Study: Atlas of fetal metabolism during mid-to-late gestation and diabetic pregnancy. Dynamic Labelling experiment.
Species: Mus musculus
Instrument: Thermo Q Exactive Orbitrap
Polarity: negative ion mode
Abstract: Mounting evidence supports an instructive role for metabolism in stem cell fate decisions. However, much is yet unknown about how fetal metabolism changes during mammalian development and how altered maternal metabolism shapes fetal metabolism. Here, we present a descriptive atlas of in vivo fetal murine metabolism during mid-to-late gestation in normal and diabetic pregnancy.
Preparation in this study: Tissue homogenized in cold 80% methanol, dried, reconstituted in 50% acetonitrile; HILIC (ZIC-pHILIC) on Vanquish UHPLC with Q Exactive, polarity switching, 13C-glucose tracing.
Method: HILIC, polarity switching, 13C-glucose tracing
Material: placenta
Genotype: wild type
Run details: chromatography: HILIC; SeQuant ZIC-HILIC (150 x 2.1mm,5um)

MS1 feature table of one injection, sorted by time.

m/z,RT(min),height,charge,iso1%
520.8071,15.47,1.3e4,-,-
276.9255,15.47,9.7e3,-,-
219.9389,15.47,8.4e3,-,-
194.9140,15.47,7.8e3,-,-
154.0495,15.47,7.3e3,-,-
436.8252,15.52,3.1e4,-,-
498.7982,15.52,1.4e4,-,-
454.8362,15.52,1.1e4,-,-
235.1806,15.52,7.9e3,-,-
149.0342,15.52,7.7e3,-,-
172.9913,15.52,7.4e3,-,-
385.8595,15.58,1.2e4,-,-
354.9027,15.58,7.7e3,-,-
340.9076,15.63,9.7e3,-,-
525.9719,15.63,9.4e3,-,-
386.8459,15.63,9.0e3,-,-
476.8173,15.69,2.0e4,-,-
415.8435,15.69,8.1e3,-,-
134.0709,15.74,7.7e3,-,-
116.9322,15.80,1.1e4,-,-
492.7925,15.80,7.8e3,-,-
215.0553,15.80,7.7e3,-,-
386.1808,15.80,7.6e3,-,-
461.1584,15.80,7.5e3,-,-
234.1570,15.80,6.4e3,-,-
153.0655,15.80,6.3e3,-,-
290.8874,15.91,9.4e3,-,-
221.0808,15.91,7.6e3,-,-
376.8591,15.97,8.9e4,-,-
166.0472,15.97,1.6e4,-,-
97.0281,15.97,7.2e3,-,-
156.1016,16.02,8.4e3,-,-
262.1442,16.02,7.4e3,-,-
145.0856,16.08,7.8e3,-,-
123.9006,16.14,8.6e3,-,-
226.1076,16.14,8.1e3,-,-
306.9206,16.19,1.2e4,-,-
212.0925,16.19,8.5e3,-,-
185.9633,16.19,8.5e3,-,-
116.9314,16.25,1.1e4,-,-
